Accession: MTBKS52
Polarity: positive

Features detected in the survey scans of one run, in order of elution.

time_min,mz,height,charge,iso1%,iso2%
7.62,121.105,1.7e1,-,-,-
7.62,107.086,1.5e1,-,-,-
7.62,105.069,1.3e1,-,-,-
7.63,482.244,6.9e1,-,-,-
7.63,269.090,4.6e1,-,-,-
7.63,119.088,2.8e1,-,-,-
7.63,625.484,1.4e1,-,-,-
7.63,313.252,1.2e1,-,-,-
7.64,601.335,5.4e1,-,-,-
7.65,159.119,5.1e1,-,-,-
7.65,130.967,4.0e1,-,-,-
7.65,348.282,3.4e1,-,-,-
7.65,721.421,2.2e1,-,-,-
7.65,112.963,1.4e1,-,-,-
7.66,507.373,6.4e1,-,-,-
7.66,133.104,4.5e1,-,-,-
7.66,196.147,4.5e1,-,-,-
7.66,362.299,4.3e1,-,-,-
7.66,167.145,3.5e1,-,-,-
7.66,386.172,2.4e1,-,-,-
7.66,171.102,2.2e1,-,-,-
7.66,151.112,2.1e1,-,-,-
7.66,388.175,1.7e1,-,-,-
7.66,102.094,1.2e1,-,-,-
7.67,278.221,6.0e1,-,-,-
7.67,177.129,5.6e1,-,-,-
7.67,115.968,1.6e1,-,-,-
7.68,569.372,1.8e1,-,-,-
7.69,180.149,3.5e1,-,-,-
7.69,154.997,2.5e1,-,-,-
7.70,111.982,1.9e1,-,-,-
7.70,110.023,2.0e1,-,-,-
7.71,139.986,2.2e1,-,-,-
7.72,112.020,3.4e1,-,-,-
7.73,105.070,1.5e1,-,-,-
7.75,102.095,1.9e1,-,-,-
7.75,237.150,1.6e1,-,-,-
7.75,309.110,1.5e1,-,-,-
7.76,137.134,2.2e1,-,-,-
7.77,749.313,1.4e1,-,-,-
7.77,452.220,1.2e1,-,-,-
7.77,369.015,1.2e1,-,-,-
7.79,155.001,2.2e1,-,-,-
7.81,128.952,5.2e1,-,-,-
7.82,141.961,6.4e1,-,-,-
7.82,182.987,1.5e1,-,-,-
7.84,602.359,3.3e1,-,-,-
7.84,640.262,1.6e1,-,-,-
7.86,301.258,5.7e1,-,-,-
7.86,257.235,4.4e1,-,-,-
7.86,607.331,2.6e1,-,-,-
7.86,532.308,1.7e1,-,-,-
7.87,550.321,6.9e1,-,-,-
7.87,684.280,1.4e1,-,-,-
7.87,679.246,1.4e1,-,-,-
7.88,139.990,2.0e1,-,-,-
7.88,158.009,1.6e1,-,-,-
7.88,130.011,1.3e1,-,-,-
7.88,171.990,1.2e1,-,-,-
7.89,102.092,1.7e1,-,-,-
7.89,231.049,1.3e1,-,-,-
7.89,513.298,1.2e1,-,-,-
7.91,680.283,2.2e1,-,-,-
7.91,1461.940,1.2e1,-,-,-
7.93,115.967,2.1e1,-,-,-
7.93,156.971,1.6e1,-,-,-
7.94,547.299,1.7e1,-,-,-
7.94,112.960,1.7e1,-,-,-
7.94,485.302,1.2e1,-,-,-
7.95,531.306,3.6e1,-,-,-
7.95,102.095,1.4e1,-,-,-
7.96,550.322,5.8e1,-,-,-
7.96,299.253,1.7e1,-,-,-
7.96,111.521,1.4e1,-,-,-
7.97,145.933,1.5e1,-,-,-
7.97,513.290,1.3e1,-,-,-
7.99,679.267,2.3e1,-,-,-
7.99,158.007,1.6e1,-,-,-
8.00,639.254,4.9e1,-,-,-
8.00,111.521,1.4e1,-,-,-
8.01,283.250,4.9e1,-,-,-
8.01,607.320,3.6e1,-,-,-
8.01,682.288,2.3e1,-,-,-
8.01,603.354,1.9e1,-,-,-
8.01,273.228,1.5e1,-,-,-
8.02,532.297,2.7e1,-,-,-
8.02,684.264,1.5e1,-,-,-
8.02,102.091,1.4e1,-,-,-
8.02,257.231,5.8e1,-,-,-
8.02,640.263,1.8e1,-,-,-
8.03,636.250,1.8e1,-,-,-
8.04,531.307,5.3e1,-,-,-
8.06,513.296,1.6e1,-,-,-
8.07,485.294,1.8e1,-,-,-
8.08,111.984,2.5e1,-,-,-
8.08,169.979,2.3e1,-,-,-
8.08,182.985,2.2e1,-,-,-
8.09,110.022,2.3e1,-,-,-
8.09,112.964,1.5e1,-,-,-
8.10,110.019,3.0e1,-,-,-
8.10,602.330,1.8e1,-,-,-
8.11,112.017,5.1e1,-,-,-
8.13,100.512,2.5e1,-,-,-
8.14,158.007,1.3e1,-,-,-
8.18,169.985,1.8e1,-,-,-
8.18,112.519,1.2e1,-,-,-
8.19,169.982,2.0e1,-,-,-
8.19,139.986,1.4e1,-,-,-
8.19,186.962,4.9e1,-,-,-
8.20,159.968,1.3e1,-,-,-
8.22,186.959,4.4e1,-,-,-
8.22,115.968,2.5e1,-,-,-
8.22,154.993,2.4e1,-,-,-
8.23,228.202,2.1e1,-,-,-
8.24,102.090,1.2e1,-,-,-
8.24,111.986,2.6e1,-,-,-
8.26,111.522,1.5e1,-,-,-
8.26,156.969,1.2e1,-,-,-
8.27,159.972,1.7e1,-,-,-
8.29,141.961,6.3e1,-,-,-
8.30,112.958,1.5e1,-,-,-
8.30,139.990,1.8e1,-,-,-
8.30,143.964,1.4e1,-,-,-
8.31,228.198,2.9e1,-,-,-
8.31,102.093,1.5e1,-,-,-
8.33,111.521,1.8e1,-,-,-
8.35,128.955,5.4e1,-,-,-
8.35,112.018,4.6e1,-,-,-
8.35,145.939,2.1e1,-,-,-
8.36,139.986,2.9e1,-,-,-
8.38,258.892,1.3e1,-,-,-
8.39,228.200,1.8e1,-,-,-
8.41,241.891,1.9e1,-,-,-
8.42,112.961,2.1e1,-,-,-
8.43,114.972,1.2e1,-,-,-
8.48,113.967,7.3e1,-,-,-
8.49,143.962,1.6e1,-,-,-
8.50,115.966,2.0e1,-,-,-
8.52,169.978,2.2e1,-,-,-
8.52,182.983,2.1e1,-,-,-
8.52,497.321,1.7e1,-,-,-
8.52,111.521,1.4e1,-,-,-
8.55,154.995,2.1e1,-,-,-
8.56,182.985,1.7e1,-,-,-
8.59,186.962,5.8e1,-,-,-
8.59,155.001,1.9e1,-,-,-
8.61,265.114,2.5e1,-,-,-
8.61,171.998,1.5e1,-,-,-
8.65,111.982,2.9e1,-,-,-
8.66,139.991,2.3e1,-,-,-
8.66,112.522,1.2e1,-,-,-
8.68,154.997,2.7e1,-,-,-
8.70,139.995,2.0e1,-,-,-
8.70,182.986,1.8e1,-,-,-
8.71,111.984,3.5e1,-,-,-
8.72,112.961,1.8e1,-,-,-
8.72,140.996,1.4e1,-,-,-
8.74,114.969,1.5e1,-,-,-
8.74,169.984,1.8e1,-,-,-
8.74,130.010,1.2e1,-,-,-
8.75,130.970,6.1e1,-,-,-
8.75,111.988,2.1e1,-,-,-
8.75,265.111,1.5e1,-,-,-
8.75,113.017,1.4e1,-,-,-
8.76,115.966,2.5e1,-,-,-
8.77,186.962,4.6e1,-,-,-
8.78,154.997,2.1e1,-,-,-
8.79,111.521,1.9e1,-,-,-
8.79,145.947,1.4e1,-,-,-
8.80,184.985,2.2e1,-,-,-
8.80,258.889,1.2e1,-,-,-
8.83,182.985,2.5e1,-,-,-
8.83,159.965,1.6e1,-,-,-
8.84,155.001,2.2e1,-,-,-
8.86,112.018,6.0e1,-,-,-
8.89,117.962,1.3e1,-,-,-
8.90,139.993,2.5e1,-,-,-
8.90,171.994,1.4e1,-,-,-
8.90,112.970,1.3e1,-,-,-
8.91,241.893,2.2e1,-,-,-
8.92,128.954,6.3e1,-,-,-
8.92,154.995,2.6e1,-,-,-
8.92,158.004,1.6e1,-,-,-
8.93,101.068,1.2e1,-,-,-
8.94,182.990,1.3e1,-,-,-
8.96,419.233,4.9e1,-,-,-
8.96,159.973,1.4e1,-,-,-
8.98,791.391,2.3e1,-,-,-
8.98,156.973,1.8e1,-,-,-
8.99,425.141,3.9e1,-,-,-
8.99,790.405,3.6e1,1,56,-
8.99,106.077,1.6e1,-,-,-
9.00,267.126,5.8e1,-,-,-
9.01,433.248,6.4e1,-,-,-
9.02,321.051,1.5e1,-,-,-
9.03,389.191,4.8e1,-,-,-
9.04,186.958,4.9e1,-,-,-
9.05,182.990,1.6e1,-,-,-
9.06,111.985,2.7e1,-,-,-
9.07,115.968,2.1e1,-,-,-
9.07,112.962,1.9e1,-,-,-
9.07,241.890,1.6e1,-,-,-
9.08,467.239,2.5e1,-,-,-
9.09,111.524,1.6e1,-,-,-
9.10,169.983,1.8e1,-,-,-
9.11,323.039,1.4e1,-,-,-
9.11,145.935,1.3e1,-,-,-
9.12,419.242,2.8e1,-,-,-
9.13,410.173,2.7e1,-,-,-
9.13,143.963,2.1e1,-,-,-
9.14,147.069,1.6e1,-,-,-
9.16,111.520,1.3e1,-,-,-
9.17,487.120,2.1e1,-,-,-
9.18,410.165,2.9e1,-,-,-
9.18,102.096,1.8e1,-,-,-
9.19,425.142,4.1e1,-,-,-
9.19,247.016,1.3e1,-,-,-
9.20,419.231,3.8e1,-,-,-
9.20,111.525,2.0e1,-,-,-
9.21,410.180,3.5e1,-,-,-
9.21,106.078,2.0e1,-,-,-
9.21,489.238,1.3e1,-,-,-
9.22,433.243,6.5e1,-,-,-
9.22,791.394,2.3e1,-,-,-
9.22,130.011,1.2e1,-,-,-
9.23,281.105,3.9e1,-,-,-
9.23,369.177,3.4e1,-,-,-
9.23,486.108,4.9e1,-,-,-
9.23,281.110,3.8e1,-,-,-
9.23,366.051,2.4e1,-,-,-
9.24,790.396,5.7e1,-,-,-
9.24,795.344,2.2e1,-,-,-
9.25,433.254,6.7e1,1,21,-
9.25,267.126,6.7e1,-,-,-
9.25,419.242,3.4e1,-,-,-
9.26,112.518,1.3e1,-,-,-
9.27,141.963,6.7e1,-,-,-
9.27,241.887,2.1e1,-,-,-
9.27,111.521,1.6e1,-,-,-
9.32,186.960,4.9e1,-,-,-
9.32,169.978,1.6e1,-,-,-
9.35,117.962,1.4e1,-,-,-
9.36,139.994,2.6e1,-,-,-
9.37,102.092,1.3e1,-,-,-
9.40,112.963,1.4e1,-,-,-
9.42,241.887,1.8e1,-,-,-
9.43,171.994,1.7e1,-,-,-
9.46,112.956,1.6e1,-,-,-
9.47,182.981,1.8e1,-,-,-
9.48,111.984,2.2e1,-,-,-
9.50,130.971,5.2e1,-,-,-
9.50,143.966,1.8e1,-,-,-
9.52,110.021,3.6e1,-,-,-
9.52,137.986,1.2e1,-,-,-
9.56,139.989,2.8e1,-,-,-
9.57,128.958,4.7e1,-,-,-
9.58,158.007,1.7e1,-,-,-
9.58,112.520,1.7e1,-,-,-
9.61,182.984,2.4e1,-,-,-
9.61,143.961,1.9e1,-,-,-
9.62,201.011,1.4e1,-,-,-
9.64,102.092,1.3e1,-,-,-
9.66,139.989,2.6e1,-,-,-
9.66,154.999,2.0e1,-,-,-
9.66,158.001,1.2e1,-,-,-
9.68,141.964,7.3e1,-,-,-
9.68,113.018,1.2e1,-,-,-
9.71,158.003,1.3e1,-,-,-
9.73,110.019,3.6e1,-,-,-
9.74,139.994,3.2e1,-,-,-
9.77,183.083,5.4e1,-,-,-
9.77,241.891,2.2e1,-,-,-
9.78,186.963,5.1e1,-,-,-
9.78,115.967,2.7e1,-,-,-
9.78,194.125,1.6e1,-,-,-
9.78,145.931,1.4e1,-,-,-
9.81,111.520,2.1e1,-,-,-
9.82,182.980,2.0e1,-,-,-
9.84,169.985,1.4e1,-,-,-
9.85,158.003,1.6e1,-,-,-
9.86,128.955,5.0e1,-,-,-
9.89,139.991,3.1e1,-,-,-
9.89,159.971,1.5e1,-,-,-
9.89,115.969,2.7e1,-,-,-
9.92,111.986,2.2e1,-,-,-
9.92,112.959,1.4e1,-,-,-
9.94,113.019,1.5e1,-,-,-
9.94,460.279,4.5e1,-,-,-
9.95,415.217,5.7e1,-,-,-
9.96,115.969,2.0e1,-,-,-
9.97,241.885,2.0e1,-,-,-
9.97,158.004,1.5e1,-,-,-
9.98,415.225,5.0e1,-,-,-
9.99,183.085,5.4e1,-,-,-
9.99,112.964,1.5e1,-,-,-
10.00,111.522,2.5e1,-,-,-
10.00,159.969,1.2e1,-,-,-
10.00,113.016,1.3e1,-,-,-
10.01,143.963,2.3e1,-,-,-
10.01,102.095,1.4e1,-,-,-
10.04,416.223,1.3e1,-,-,-
10.05,140.998,1.6e1,-,-,-
10.05,114.972,1.2e1,-,-,-
10.06,111.520,1.9e1,-,-,-
10.06,112.520,1.6e1,-,-,-
10.07,184.988,1.9e1,-,-,-
10.12,111.524,2.2e1,-,-,-
10.12,156.971,1.3e1,-,-,-
10.14,191.184,1.2e1,-,-,-
10.16,731.312,3.1e1,-,-,-
10.16,461.286,2.3e1,-,-,-
10.16,366.655,1.4e1,-,-,-
10.17,367.160,5.0e1,-,-,-
10.17,354.279,4.2e1,-,-,-
10.18,695.417,2.6e1,-,-,-
10.18,677.391,2.4e1,-,-,-
10.18,569.240,1.4e1,-,-,-
10.19,659.381,5.9e1,-,-,-
10.19,130.970,4.2e1,-,-,-
10.19,446.262,3.3e1,-,-,-
10.19,110.022,3.2e1,-,-,-
10.19,261.229,2.8e1,-,-,-
10.19,112.958,1.6e1,-,-,-
10.19,705.351,1.4e1,-,-,-
10.20,732.289,1.4e1,-,-,-
10.21,497.319,7.3e1,1,28,-
10.21,460.282,6.7e1,-,-,-
10.21,699.368,5.4e1,1,55,-
10.22,366.154,2.8e1,-,-,-
10.22,415.223,7.2e1,-,-,-
10.22,186.964,4.9e1,-,-,-
10.23,446.273,2.8e1,-,-,-
10.23,143.966,2.3e1,-,-,-
10.23,461.270,2.1e1,-,-,-
10.23,112.517,1.5e1,-,-,-
10.24,112.963,1.6e1,-,-,-
10.27,261.231,3.1e1,-,-,-
10.27,337.248,2.5e1,-,-,-
10.27,110.020,4.1e1,-,-,-
10.28,346.306,3.4e1,-,-,-
10.29,366.147,2.4e1,-,-,-
10.29,112.521,1.5e1,-,-,-
10.31,346.298,3.5e1,-,-,-
10.32,128.957,3.7e1,-,-,-
10.32,360.317,3.5e1,1,26,-
10.32,111.523,2.2e1,-,-,-
10.32,135.121,1.6e1,-,-,-
10.32,492.278,1.5e1,-,-,-
10.32,297.244,1.5e1,-,-,-
10.33,477.289,2.9e1,-,-,-
10.33,1032.558,1.3e1,-,-,-
10.33,191.183,1.3e1,-,-,-
10.34,186.961,3.9e1,-,-,-
10.34,139.990,3.2e1,-,-,-
10.34,111.985,2.1e1,-,-,-
10.35,143.961,1.9e1,-,-,-
10.35,660.359,1.7e1,-,-,-
10.35,145.940,1.3e1,-,-,-
10.36,113.021,1.3e1,-,-,-
10.37,143.967,1.8e1,-,-,-
10.37,112.962,1.5e1,-,-,-
10.38,368.157,2.5e1,-,-,-
10.38,390.330,1.4e1,-,-,-
10.39,159.967,1.2e1,-,-,-
10.40,154.997,2.3e1,-,-,-
10.40,184.987,2.0e1,-,-,-
10.40,701.351,1.5e1,-,-,-
10.42,366.650,1.5e1,-,-,-
10.42,113.016,1.4e1,-,-,-
10.43,111.987,1.8e1,-,-,-
10.43,158.007,1.2e1,-,-,-
10.44,700.371,4.6e1,-,-,-
10.45,201.004,1.4e1,-,-,-
10.46,516.326,1.7e1,-,-,-
10.46,715.367,1.5e1,-,-,-
10.46,169.982,1.5e1,-,-,-
10.47,477.284,3.1e1,-,-,-
10.47,701.372,2.4e1,-,-,-
10.47,279.241,1.3e1,-,-,-
10.48,659.384,7.3e1,-,-,-
10.48,261.228,6.1e1,-,-,-
10.48,366.156,3.3e1,-,-,-
10.48,660.374,3.1e1,-,-,-
10.48,285.126,1.6e1,-,-,-
10.49,366.152,4.6e1,-,-,-
10.49,705.352,3.5e1,-,-,-
10.50,595.305,2.0e1,-,-,-
10.50,733.312,1.7e1,-,-,-
10.52,520.287,6.1e1,-,-,-
10.54,477.293,6.7e1,1,30,-
10.54,140.997,1.3e1,-,-,-
10.54,354.274,3.6e1,-,-,-
10.55,477.286,6.8e1,1,30,-
10.55,695.427,3.0e1,-,-,-
10.56,141.962,5.6e1,-,-,-
10.56,154.989,1.9e1,-,-,-
10.59,184.987,2.1e1,-,-,-
10.60,110.021,4.1e1,-,-,-
10.60,497.320,1.8e1,-,-,-
10.60,469.147,1.5e1,-,-,-
